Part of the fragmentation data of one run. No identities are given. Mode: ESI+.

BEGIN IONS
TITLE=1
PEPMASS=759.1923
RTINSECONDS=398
125.0009 2
184.0730 100
185.0762 19
186.0770 6
741.6140 2
END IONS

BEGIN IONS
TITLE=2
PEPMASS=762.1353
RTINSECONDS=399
86.0966 2
125.0000 3
184.0735 100
185.0763 27
186.0774 8
760.1592 5
END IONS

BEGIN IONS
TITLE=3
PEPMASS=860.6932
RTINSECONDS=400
184.0730 83
677.5270 5
760.5781 54
761.5867 100
761.6385 5
773.5892 4
782.5533 3
800.5406 4
801.5205 6
816.5369 5
857.8557 5
END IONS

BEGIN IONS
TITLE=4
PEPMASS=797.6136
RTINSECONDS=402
184.0734 12
185.0765 3
186.0782 2
625.5067 1
749.5088 1
786.5993 9
787.6064 1
797.6116 100
END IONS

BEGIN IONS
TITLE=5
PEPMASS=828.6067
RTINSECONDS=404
184.0729 15
645.5380 1
769.4886 1
769.5425 1
770.5997 10
811.5641 1
825.9603 1
828.6059 100
END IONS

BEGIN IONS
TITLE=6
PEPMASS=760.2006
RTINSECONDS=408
184.0734 29
207.0335 3
223.0642 8
266.9995 11
281.0498 12
297.0834 4
341.0178 9
355.0696 57
371.1006 62
373.0797 1
429.0860 15
445.1202 16
503.1125 1
760.1970 100
END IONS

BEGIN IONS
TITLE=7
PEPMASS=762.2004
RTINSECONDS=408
184.0736 6
266.9970 6
281.0497 6
341.0208 5
355.0676 20
356.0712 11
357.0656 20
371.1020 26
372.1034 11
373.0997 22
429.0909 6
431.0879 10
447.1179 8
762.1974 100
END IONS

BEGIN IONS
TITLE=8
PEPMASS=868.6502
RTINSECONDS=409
184.0727 11
502.3264 2
584.3146 1
683.5797 1
808.5702 2
810.6017 100
836.6023 3
836.6385 2
END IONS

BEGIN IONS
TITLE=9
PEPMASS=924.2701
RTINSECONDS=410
223.0630 2
266.9993 3
281.0516 6
297.0846 2
341.0182 9
355.0699 26
371.1008 20
415.0365 2
429.0888 18
445.1198 14
503.1066 3
519.1362 3
889.2333 11
924.2706 100
END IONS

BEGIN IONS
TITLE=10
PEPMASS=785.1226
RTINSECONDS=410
104.1056 2
124.9990 5
184.0731 100
185.0782 18
186.0784 8
603.5474 4
760.5811 2
761.5826 3
767.6154 2
782.5391 2
782.5668 4
783.5403 5
END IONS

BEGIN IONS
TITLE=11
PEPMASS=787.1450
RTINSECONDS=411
86.0976 2
124.9995 6
184.0728 100
185.0753 22
524.3700 2
785.0892 9
END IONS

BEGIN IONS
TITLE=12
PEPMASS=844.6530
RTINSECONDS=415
184.0733 11
786.6010 100
END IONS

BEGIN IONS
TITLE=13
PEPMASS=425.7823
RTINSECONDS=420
86.0969 2
162.9457 2
163.0163 4
323.2175 5
323.2467 2
343.1903 3
345.2115 100
425.7837 27
END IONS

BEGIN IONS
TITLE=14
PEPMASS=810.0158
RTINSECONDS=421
125.0052 5
184.0721 100
725.5239 11
726.5021 8
750.5314 3
759.6263 3
762.6148 6
781.6299 3
782.6412 11
783.6298 11
784.5905 59
785.5865 40
800.6075 12
808.0428 17
END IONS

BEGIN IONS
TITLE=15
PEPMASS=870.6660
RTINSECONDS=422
184.0725 10
812.6169 100
870.6657 27
END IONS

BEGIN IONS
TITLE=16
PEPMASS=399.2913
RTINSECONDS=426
118.9200 5
162.9435 18
173.0975 6
199.0724 14
199.0834 5
222.0219 11
236.2555 3
299.1621 15
338.9647 10
346.3566 4
381.3046 4
390.2880 11
390.3130 3
399.2967 100
END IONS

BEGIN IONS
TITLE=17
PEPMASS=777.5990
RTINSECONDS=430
184.0725 4
294.3177 3
307.2983 3
308.2990 3
385.2726 80
386.2764 100
392.2923 45
393.2963 40
508.2785 4
509.2813 8
635.5350 3
636.5441 47
759.5449 5
775.0815 3
END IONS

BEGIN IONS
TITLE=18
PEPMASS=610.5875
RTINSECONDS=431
58.8914 1
59.0630 14
246.2528 1
264.2526 3
264.2812 2
311.2655 5
312.2632 4
313.2624 6
338.2801 4
339.2849 8
534.5217 1
575.4935 30
593.4880 3
610.5817 100
END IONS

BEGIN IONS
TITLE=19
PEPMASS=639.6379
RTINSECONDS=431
88.1127 40
264.2690 8
510.2941 4
534.5009 2
534.5235 17
534.5538 3
552.5388 14
566.3322 10
622.3196 4
622.4090 4
639.6307 100
END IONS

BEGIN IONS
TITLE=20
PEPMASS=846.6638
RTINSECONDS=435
184.0732 20
788.6127 100
END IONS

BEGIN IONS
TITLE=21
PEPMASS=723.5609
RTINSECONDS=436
579.5369 3
580.5369 24
581.5405 19
582.5430 100
723.5605 83
END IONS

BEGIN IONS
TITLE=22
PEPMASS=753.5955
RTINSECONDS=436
203.1794 5
294.3155 4
295.3184 5
308.3040 4
361.2743 89
362.2773 100
392.2917 69
393.2955 58
484.2816 6
485.2849 9
611.5422 4
612.5423 62
735.5514 11
751.1584 4
END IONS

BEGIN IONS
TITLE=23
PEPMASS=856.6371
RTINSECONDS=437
184.0726 11
673.5452 1
753.5064 1
773.5381 1
789.6190 1
796.4628 1
798.6366 11
839.6232 1
856.6425 100
END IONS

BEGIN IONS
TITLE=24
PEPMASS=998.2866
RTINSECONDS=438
223.0648 2
266.9998 3
281.0516 7
297.0832 1
341.0181 8
355.0704 21
371.1017 23
415.0371 1
429.0890 17
445.1206 15
503.1079 9
519.1410 3
963.2495 16
998.2876 100
END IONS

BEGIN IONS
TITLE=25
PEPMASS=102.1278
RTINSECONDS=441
53.0079 1
57.0709 1
58.0680 3
60.0477 84
60.0844 31
72.0832 1
74.0978 2
84.0849 2
102.1292 100
END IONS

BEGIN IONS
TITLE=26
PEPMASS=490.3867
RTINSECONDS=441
55.0589 2
83.0885 11
100.1125 89
149.0260 4
253.1408 5
490.3929 100
END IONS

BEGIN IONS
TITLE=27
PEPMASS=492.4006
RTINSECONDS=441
60.0867 3
102.1284 100
149.0222 6
167.0357 2
251.0521 6
279.1782 3
307.1068 11
363.1708 24
363.1844 8
419.2331 23
475.2926 42
475.3227 1
492.4016 60
END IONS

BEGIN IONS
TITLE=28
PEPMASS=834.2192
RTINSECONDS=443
207.0322 2
223.0625 5
266.9996 6
281.0498 10
297.0829 3
341.0169 15
355.0697 36
371.1020 42
429.0883 19
445.1200 26
447.0995 2
503.1075 2
519.1357 2
834.2183 100
END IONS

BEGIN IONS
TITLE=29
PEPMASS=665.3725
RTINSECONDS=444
159.0797 9
215.1435 15
259.0744 6
271.2029 6
279.1140 5
297.1267 8
305.0345 5
361.0950 11
493.1911 6
511.1983 14
567.2612 100
605.3123 24
623.3262 62
665.3691 47
END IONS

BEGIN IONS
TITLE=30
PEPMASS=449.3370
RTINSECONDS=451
59.0627 24
59.0774 4
162.9469 10
184.0739 2
222.0152 5
233.2243 2
262.2485 9
350.3403 3
392.3114 4
410.3097 20
417.9773 2
419.3098 100
419.8151 9
449.3358 34
END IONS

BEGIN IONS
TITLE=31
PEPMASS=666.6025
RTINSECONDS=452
83.0869 1
100.1125 20
311.2918 8
311.3255 1
321.2162 1
322.2132 2
369.3549 1
605.4357 1
606.4363 2
631.5283 2
649.4682 2
666.6053 100
END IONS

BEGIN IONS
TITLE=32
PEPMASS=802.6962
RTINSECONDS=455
184.0729 100
185.0753 17
186.0764 6
640.6228 6
759.5308 13
800.1284 3
END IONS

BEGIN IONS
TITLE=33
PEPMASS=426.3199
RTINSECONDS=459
86.0950 2
101.0621 1
118.9196 1
136.9278 1
162.9466 18
222.0199 5
264.2693 14
294.1938 4
307.2012 3
374.3748 2
404.3138 2
409.2788 1
417.3139 17
426.3170 100
END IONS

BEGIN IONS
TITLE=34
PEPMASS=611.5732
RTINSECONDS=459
281.0501 1
311.2574 1
312.2612 2
313.2724 12
314.2756 13
337.2724 8
338.2767 11
339.2882 2
340.2917 2
355.0681 3
356.0685 5
575.5090 2
576.5045 100
594.5143 3
END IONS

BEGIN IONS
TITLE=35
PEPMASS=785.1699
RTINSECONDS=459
184.0698 100
185.0741 6
END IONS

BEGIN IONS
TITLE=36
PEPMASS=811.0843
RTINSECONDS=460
184.0726 10
184.0856 4
587.5800 6
626.5818 22
626.6529 4
627.5829 85
628.5790 8
750.5765 41
750.6288 5
751.5796 100
752.5601 8
752.5864 25
776.5865 5
787.6857 10
END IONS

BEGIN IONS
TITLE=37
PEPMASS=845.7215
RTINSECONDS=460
184.0730 17
776.5839 1
787.6666 100
845.7180 20
END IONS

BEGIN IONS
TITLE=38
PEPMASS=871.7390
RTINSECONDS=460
184.0717 22
795.6674 3
811.5428 1
811.6586 6
812.5534 3
813.6765 100
871.7333 11
END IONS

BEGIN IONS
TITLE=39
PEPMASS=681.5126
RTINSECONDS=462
439.2049 2
440.2072 3
495.2652 6
496.2683 16
551.3261 5
552.3298 20
607.3867 4
608.3941 30
664.4555 100
END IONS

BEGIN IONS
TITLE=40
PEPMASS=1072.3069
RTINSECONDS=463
221.0843 1
266.9982 2
281.0509 6
297.0824 1
341.0181 6
355.0699 19
371.1013 18
429.0879 14
445.1201 13
503.1061 7
519.1376 3
577.1274 2
1037.2709 14
1072.3065 100
END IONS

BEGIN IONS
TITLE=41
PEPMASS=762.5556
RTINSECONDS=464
100.1127 2
184.0720 19
184.0963 1
369.3456 1
465.3698 2
491.3729 3
495.2724 1
551.3271 2
607.3823 2
607.3977 2
663.4341 1
663.4594 6
762.5608 100
END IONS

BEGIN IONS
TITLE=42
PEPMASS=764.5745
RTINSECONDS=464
100.1152 1
101.1126 1
102.1273 9
184.0695 2
184.0770 1
185.0724 2
551.3264 2
577.5103 3
579.5103 5
579.5374 11
607.3962 5
663.4289 1
663.4642 4
764.5771 100
END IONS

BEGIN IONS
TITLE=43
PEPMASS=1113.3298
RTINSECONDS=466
59.0603 1
804.1244 8
814.6790 2
817.0980 2
835.6540 3
1083.3029 8
1113.3199 100
END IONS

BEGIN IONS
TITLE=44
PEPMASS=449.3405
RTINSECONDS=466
59.0644 52
350.3579 7
419.3280 18
449.3341 100
END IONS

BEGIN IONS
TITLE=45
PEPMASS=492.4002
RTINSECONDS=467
57.0697 1
60.0882 2
100.1174 3
102.1284 81
251.0343 5
251.0466 5
307.1080 21
363.1762 82
419.2298 5
474.2236 2
475.2969 68
475.3249 5
492.3977 100
END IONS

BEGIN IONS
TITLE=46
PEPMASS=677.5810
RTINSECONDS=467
59.0631 11
59.0681 5
279.1216 2
576.4250 3
579.5286 16
660.5234 4
677.5742 100
END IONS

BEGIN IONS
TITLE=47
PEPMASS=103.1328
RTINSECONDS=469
53.0064 1
58.0675 2
58.0762 1
59.0732 1
59.8978 1
60.0467 28
60.0831 7
61.0509 23
61.0711 2
61.0869 12
75.0977 1
103.1325 100
END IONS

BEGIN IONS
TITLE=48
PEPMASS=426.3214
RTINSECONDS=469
69.0720 1
100.1129 1
118.9182 1
133.0860 2
162.9450 14
184.0708 2
222.0219 1
240.1539 2
262.2493 6
262.2635 3
409.2707 9
409.3978 1
417.3096 20
426.3160 100
END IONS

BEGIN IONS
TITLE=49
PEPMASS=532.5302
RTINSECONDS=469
89.0027 7
89.0578 2
115.0197 3
143.0158 38
151.0974 15
161.0249 3
233.1874 3
329.2126 50
347.2307 7
403.2367 6
515.3691 16
515.4118 100
515.4805 2
532.5294 44
END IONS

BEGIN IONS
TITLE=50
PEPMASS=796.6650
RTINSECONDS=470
184.0733 23
262.2488 17
586.5872 4
598.5988 9
613.6332 3
616.5942 35
616.6340 3
634.6152 3
655.5502 11
737.5952 4
737.6183 8
753.5632 4
778.6555 66
796.6683 100
END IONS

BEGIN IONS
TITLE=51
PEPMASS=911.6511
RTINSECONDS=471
283.0505 5
343.0150 4
355.0695 7
356.0637 9
357.0736 6
372.1005 5
373.1025 4
430.0820 5
431.0784 5
447.1287 5
556.3448 6
853.6749 22
853.7162 8
911.6456 100
END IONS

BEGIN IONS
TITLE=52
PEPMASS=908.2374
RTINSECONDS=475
207.0303 1
223.0623 2
266.9969 3
281.0504 7
297.0815 2
341.0156 7
355.0697 20
371.1004 22
429.0860 11
445.1186 15
503.1100 1
519.1381 2
521.1198 1
908.2365 100
END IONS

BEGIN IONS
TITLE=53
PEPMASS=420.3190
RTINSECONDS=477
71.0978 3
118.9202 7
145.0958 3
149.0239 9
162.9480 18
222.0202 11
264.2602 6
294.9983 5
313.0019 19
325.0393 7
343.0465 5
403.3197 11
411.3122 34
420.3178 100
END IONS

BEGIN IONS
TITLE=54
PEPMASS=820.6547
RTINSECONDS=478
88.1115 20
430.2405 15
547.4047 22
618.6283 26
679.6060 12
685.5650 31
703.5707 100
715.5048 13
716.4763 19
762.6079 20
791.0743 27
791.1180 46
818.0547 20
818.0870 20
END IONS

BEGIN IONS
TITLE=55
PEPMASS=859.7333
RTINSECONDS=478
184.0697 55
297.1651 9
387.2804 7
560.4117 18
561.4346 12
602.5276 9
764.4800 10
764.5775 10
799.4847 32
800.6487 21
801.6751 29
801.7029 28
842.6459 15
859.7390 100
END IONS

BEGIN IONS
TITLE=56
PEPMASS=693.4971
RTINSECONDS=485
293.1830 3
295.1870 12
321.2084 63
377.2352 16
573.4573 12
576.5897 14
633.4752 100
633.5211 3
END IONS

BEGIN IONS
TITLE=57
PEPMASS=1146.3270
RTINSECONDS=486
221.0825 1
266.9980 1
281.0499 4
341.0157 4
355.0679 14
371.0994 12
429.0875 12
445.1186 10
503.1065 4
519.1368 2
577.1223 1
889.2269 1
1111.2839 14
1146.3224 100
END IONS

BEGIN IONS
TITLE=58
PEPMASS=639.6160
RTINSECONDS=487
337.2740 1
338.2776 2
339.2892 17
340.2926 18
341.3064 2
342.3068 2
603.5360 1
604.5369 100
622.5502 4
END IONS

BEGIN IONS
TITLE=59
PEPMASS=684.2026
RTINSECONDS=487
147.0652 4
207.0315 8
221.0837 13
266.9987 7
281.0505 9
295.1017 4
324.9858 2
341.0171 41
355.0693 31
400.9835 7
429.0874 64
475.0031 2
489.0520 3
684.1998 100
END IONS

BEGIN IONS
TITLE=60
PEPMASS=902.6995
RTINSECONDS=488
184.0730 12
797.6885 1
815.6994 18
844.6700 1
844.7032 1
902.6979 100
END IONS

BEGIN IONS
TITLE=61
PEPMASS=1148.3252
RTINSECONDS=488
341.0190 3
355.0678 7
356.0706 3
357.0696 3
371.1027 5
372.1036 2
429.0859 4
430.0873 3
431.0882 3
445.1196 4
837.6780 13
838.6880 6
1113.2767 11
1148.3219 100
END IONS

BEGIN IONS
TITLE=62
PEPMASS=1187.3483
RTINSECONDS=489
59.0658 3
837.6736 10
838.6882 6
876.1630 6
877.1594 16
877.1723 3
914.6681 5
1187.3453 100
END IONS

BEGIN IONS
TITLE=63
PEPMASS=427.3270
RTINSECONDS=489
55.0566 2
118.9196 4
162.9467 13
184.0743 1
185.1199 2
222.0131 4
222.0302 2
264.2697 24
308.2137 2
406.3364 7
418.3224 35
418.3537 2
418.8229 4
427.3273 100
END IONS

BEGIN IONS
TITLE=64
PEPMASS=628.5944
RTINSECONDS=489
250.2549 3
262.2520 21
264.2686 13
280.2696 3
282.2715 2
328.2903 2
340.2896 2
341.2938 2
342.3039 2
593.5344 4
593.5516 3
598.5962 2
610.5867 7
628.5999 100
END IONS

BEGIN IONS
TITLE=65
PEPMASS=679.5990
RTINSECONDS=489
59.0623 31
291.2293 18
379.2827 23
379.3073 20
380.2760 80
380.2879 100
381.2955 34
382.3140 75
383.3042 27
407.3202 53
601.5177 51
602.5155 42
602.5374 77
662.4708 18
END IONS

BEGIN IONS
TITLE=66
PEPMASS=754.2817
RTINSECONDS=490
88.1132 100
509.4374 22
737.5900 53
END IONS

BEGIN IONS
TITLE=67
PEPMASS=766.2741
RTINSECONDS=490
100.1127 13
308.3166 3
379.3011 4
493.3701 3
577.4996 2
580.5308 8
580.5427 5
763.8394 9
766.2770 100
END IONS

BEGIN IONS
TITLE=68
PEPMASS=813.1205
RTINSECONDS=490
184.0722 100
632.6352 7
END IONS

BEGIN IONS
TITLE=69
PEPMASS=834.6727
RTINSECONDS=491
184.0713 1
385.2708 1
386.2778 1
387.2809 1
392.3915 1
518.8577 1
614.6224 4
632.6328 5
693.5988 1
794.5768 1
805.1386 5
832.0162 1
832.5231 1
834.6730 100
END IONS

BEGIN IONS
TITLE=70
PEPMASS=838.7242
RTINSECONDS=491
654.6152 7
655.6190 49
778.6122 11
779.6111 100
836.0157 4
END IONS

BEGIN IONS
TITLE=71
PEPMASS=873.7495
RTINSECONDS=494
184.0724 40
690.5749 15
693.6754 7
786.5999 82
810.6888 11
813.5729 37
813.5953 12
813.6215 7
814.5775 25
814.6943 7
815.6424 16
815.6967 100
837.6966 16
856.6965 16
END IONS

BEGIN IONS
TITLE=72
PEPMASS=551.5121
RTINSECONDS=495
107.0504 9
108.0530 8
149.0589 18
150.0629 17
151.0655 11
167.0713 8
168.0732 9
420.3550 9
421.3576 40
422.3616 51
477.4193 30
478.4232 85
534.4839 14
551.5101 100
END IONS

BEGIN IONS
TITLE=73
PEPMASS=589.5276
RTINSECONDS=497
59.0626 28
221.1126 3
313.2383 2
314.2395 2
343.1964 4
445.2972 1
589.5328 100
END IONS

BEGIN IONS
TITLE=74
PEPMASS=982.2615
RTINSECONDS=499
223.0626 1
266.9992 3
281.0504 5
297.0826 2
341.0154 7
355.0692 20
371.0999 21
415.0378 1
429.0874 10
445.1189 14
503.1079 2
519.1364 3
595.1326 1
982.2541 100
END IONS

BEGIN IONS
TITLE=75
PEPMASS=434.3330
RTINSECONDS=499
149.0230 5
333.1714 12
392.2372 4
399.3275 20
425.3227 5
425.3411 21
425.3780 9
434.3352 100
END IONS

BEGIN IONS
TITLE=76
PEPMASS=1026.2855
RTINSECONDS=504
59.0623 2
355.0738 3
563.0507 1
619.5219 1
745.4558 3
834.6839 16
851.6996 1
949.1837 1
966.5812 1
966.6438 1
991.2612 2
996.1171 1
1023.0106 1
1026.2810 100
END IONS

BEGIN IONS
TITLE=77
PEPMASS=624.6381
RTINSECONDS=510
236.2380 6
237.2394 5
238.2433 3
264.2661 10
265.2713 13
266.2745 5
282.2845 2
283.2820 2
339.2836 1
342.3073 1
588.5942 9
604.5984 1
606.6068 100
607.5812 2
END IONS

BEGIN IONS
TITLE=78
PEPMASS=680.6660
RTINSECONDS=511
59.0629 14
369.3553 12
381.2996 46
383.3143 51
407.3189 22
409.3271 14
435.3490 14
463.3773 20
519.4354 15
547.4654 17
575.4987 40
607.3895 9
663.4506 52
680.6703 100
END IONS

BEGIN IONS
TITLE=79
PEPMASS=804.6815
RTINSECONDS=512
100.1133 2
184.0732 8
369.3533 10
401.2893 2
403.2151 1
413.2681 17
414.2660 20
505.3857 3
703.5546 1
744.5107 6
744.5538 2
745.4775 1
787.6537 2
804.6800 100
END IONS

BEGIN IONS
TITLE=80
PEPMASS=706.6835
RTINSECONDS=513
59.0632 9
369.3486 4
409.3302 22
435.3458 7
463.3784 6
489.3944 8
491.4015 4
517.4266 9
519.4389 7
545.4634 6
573.4916 4
671.5751 5
689.5565 7
706.6794 100
END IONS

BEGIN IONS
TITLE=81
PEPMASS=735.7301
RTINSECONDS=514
88.1130 22
262.2548 2
282.2753 2
282.3005 1
339.2863 2
612.6023 1
618.6174 2
618.6404 1
630.6122 17
636.6268 1
648.6191 5
648.6497 2
718.5339 2
735.7299 100
END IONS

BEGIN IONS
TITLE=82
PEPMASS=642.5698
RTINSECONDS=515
313.2649 2
313.2817 5
340.2886 2
341.3032 3
342.3055 4
343.3121 2
369.3011 5
369.3363 8
383.3176 3
509.4496 2
523.4695 2
537.4919 2
607.5582 100
642.5707 14
END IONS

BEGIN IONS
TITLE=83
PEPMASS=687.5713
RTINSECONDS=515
147.1132 2
161.1362 2
161.1550 1
201.1578 1
247.2391 1
259.2395 1
287.2693 1
301.2253 1
319.2325 11
369.3576 26
369.3821 2
372.3725 1
685.4049 2
687.5760 100
END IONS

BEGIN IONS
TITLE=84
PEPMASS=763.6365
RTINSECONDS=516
102.1339 6
223.0836 5
281.0495 8
282.0500 7
283.0509 14
284.0549 10
285.0415 6
357.0670 6
432.0846 15
506.1101 14
507.1098 10
508.1189 8
622.6181 11
763.6254 100
END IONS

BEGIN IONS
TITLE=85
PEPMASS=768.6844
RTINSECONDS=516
88.1125 27
184.0699 3
310.3110 18
310.3395 3
361.2682 11
389.3062 2
450.2411 2
627.5411 2
750.5312 1
751.6298 3
768.6867 100
END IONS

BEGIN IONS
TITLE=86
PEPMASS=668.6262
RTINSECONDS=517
264.2715 2
282.2734 1
339.2920 14
369.3007 2
369.3362 15
409.3371 2
425.3599 1
521.4554 2
632.6223 2
633.5784 100
650.6382 12
650.6720 2
651.5716 2
651.5933 3
END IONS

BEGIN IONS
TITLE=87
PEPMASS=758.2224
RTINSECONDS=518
147.0655 6
207.0319 5
221.0842 10
266.9988 3
281.0512 39
295.1034 3
326.9659 5
341.0183 21
355.0706 15
415.0368 15
429.0889 25
503.1079 34
755.8070 2
758.2210 100
END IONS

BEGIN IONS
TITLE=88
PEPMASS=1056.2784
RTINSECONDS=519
223.0630 1
266.9984 2
281.0508 4
297.0815 1
341.0159 6
355.0696 15
371.1005 20
415.0358 1
429.0889 9
445.1195 14
503.1057 2
519.1389 3
593.1516 1
1056.2751 100
END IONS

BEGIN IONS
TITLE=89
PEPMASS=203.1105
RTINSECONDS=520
82.9988 82
83.0081 54
101.0074 83
101.9505 31
102.0947 18
131.0794 10
142.9749 16
143.0567 100
END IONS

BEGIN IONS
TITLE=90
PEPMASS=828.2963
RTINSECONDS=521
88.1120 21
184.0710 4
577.5238 3
645.5118 1
648.6407 4
658.6025 11
658.6309 3
666.6829 6
768.2202 1
768.5869 3
768.6212 4
811.6457 3
828.3030 100
END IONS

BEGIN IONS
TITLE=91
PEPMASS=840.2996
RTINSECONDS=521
100.1119 13
100.1183 4
688.6273 10
763.5065 30
775.5403 19
780.5459 32
793.5485 11
822.7332 22
840.3076 100
END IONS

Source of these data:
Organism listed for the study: Homo sapiens
Project: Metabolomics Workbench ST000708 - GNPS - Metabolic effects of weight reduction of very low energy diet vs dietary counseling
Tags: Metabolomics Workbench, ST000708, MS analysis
